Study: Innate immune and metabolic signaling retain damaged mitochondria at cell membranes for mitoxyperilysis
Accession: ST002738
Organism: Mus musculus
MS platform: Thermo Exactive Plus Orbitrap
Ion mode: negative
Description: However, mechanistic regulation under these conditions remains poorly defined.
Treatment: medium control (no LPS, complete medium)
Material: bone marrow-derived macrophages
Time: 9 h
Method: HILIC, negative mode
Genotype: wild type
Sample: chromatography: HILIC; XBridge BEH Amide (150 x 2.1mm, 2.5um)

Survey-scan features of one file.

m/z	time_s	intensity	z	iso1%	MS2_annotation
169.8496	435	3.6e6	-	-
222.7647	435	2.9e6	-	-
80.9165	437	1.2e8	-	-
78.9186	437	1.2e8	-	-
224.7625	437	1.9e6	-	-
197.0026	447	1.7e6	-	-	C7H5N2O3S-
166.0180	457	1.6e6	1	3
353.0491	464	1.7e6	1	18
80.9166	484	1.5e7	-	-
78.9186	484	1.5e7	-	-
125.8998	489	2.5e6	-	-
353.0491	499	1.6e8	1	21
129.0558	499	1.1e8	1	7
161.0245	499	7.5e6	-	-
123.9021	499	3.1e6	-	-
123.0122	499	2.0e6	-	-
172.9915	501	2.5e7	-	-	C6H5O4S-
293.1757	501	1.7e6	-	-	C17H25O4-
192.0491	504	4.3e7	-	-	C10H10NOS-
115.0401	504	3.6e7	1	6	C5H7O3-
333.0917	504	2.7e7	1	18	C16H18N2O4S [M-H]-
289.1017	504	7.9e6	1	13	C15H17N2O2S-
747.5205	504	3.5e6	1	46	PG 34:1, C40H77O10P [M-H]-
121.0296	504	2.5e6	-	-
369.0684	504	2.5e6	-	-
773.5378	504	2.4e6	1	45
134.8947	506	2.2e6	-	-
117.0558	508	5.3e6	1	3
885.5543	508	2.3e6	1	55
202.1087	511	2.1e6	1	6	C9H16NO4-
134.8655	513	1.4e7	-	-
132.8680	513	1.3e7	-	-
136.8629	513	5.0e6	-	-
92.9280	513	3.6e6	-	-
94.9251	513	2.4e6	-	-
332.0592	521	6.4e6	1	11
197.8081	521	3.1e6	1	2
333.1111	521	3.0e6	1	13
195.8110	521	2.4e6	-	-
160.8422	521	2.1e6	-	-
162.8393	521	2.0e6	-	-
192.0667	526	1.8e7	1	11
178.0511	528	4.9e6	1	8
835.5372	528	3.8e6	1	46	PI 34:1, C43H81O13P [M-H]-
861.5546	528	3.8e6	1	48	PI 36:2, C45H83O13P [M-H]-
117.0558	528	2.5e6	-	-
833.5217	528	1.8e6	1	48
115.0402	530	1.7e7	1	5
116.9286	530	7.0e6	-	-
131.0715	530	2.1e6	1	5
73.0292	530	1.5e6	-	-
255.2329	533	1.5e6	1	12
166.0511	535	1.9e6	1	6	Pyridoxal, C8H9NO3 [M-H]-
111.0201	535	1.8e6	1	3
129.0195	538	1.4e7	1	5	C5H5O4-
85.0293	538	1.1e7	1	4
141.0171	538	1.4e6	-	-
172.9915	540	7.2e6	1	4	C6H5O4S-
94.9808	543	3.2e6	-	-
136.8629	552	2.5e6	-	-
178.0511	565	5.5e6	1	9
92.9280	567	4.6e6	-	-
94.9251	567	3.2e6	-	-
555.2738	567	2.0e6	1	28	LPG 22:6, C28H45O9P [M-H]-
279.0809	572	3.6e6	1	12
115.0401	574	2.3e7	1	5
509.2883	574	1.8e7	1	27
117.0558	577	3.7e6	1	3	C5H9O3-
333.0917	582	4.0e6	1	15	C16H17N2O4S-
483.2728	582	1.7e6	1	23	LPG 16:0, C22H45O9P [M-H]-
481.2572	584	2.2e6	1	23	LPG 16:1, C22H43O9P [M-H]-
332.0592	587	2.3e6	1	8
190.0545	591	1.3e7	1	8	N-acetyl-dl-methionine, C7H13NO3S [M-H]-
134.8948	596	3.6e6	-	-
321.0950	604	4.0e6	1	12
168.0668	608	6.9e6	1	8	pyridoxine, C8H11NO3 [M-H]-
150.0562	608	1.9e6	1	5	C8H8NO2-
202.1087	616	2.4e6	1	7	C9H16NO4-
737.5395	618	1.7e7	1	44
761.5855	618	3.7e6	1	47
103.0401	623	2.4e6	1	3
263.0440	628	1.8e6	1	8
307.0979	631	2.3e6	1	17	C19H15O4-
192.0668	638	4.1e6	1	10
883.5385	643	5.2e6	1	53
464.3147	643	4.2e6	1	24	C23H47NO6P-
60.0167	643	1.6e6	-	-
885.5538	645	1.4e7	1	50
737.5394	645	8.8e6	1	44
462.2991	645	4.8e6	1	24	C23H45NO6P-
761.5853	645	1.5e6	1	48
857.5234	648	2.9e6	1	46
436.2836	650	1.1e7	1	22	C21H43NO6P-
558.3341	650	5.3e6	1	28
859.5394	653	1.9e6	1	46	C45H81O13P [M-H]-
861.5545	655	1.1e7	1	50	PI 36:2, C45H83O13P [M-H]-
556.3186	655	3.3e6	1	28
307.1123	655	3.3e6	1	14
178.0512	658	7.6e6	1	8
788.5484	658	4.3e6	1	43
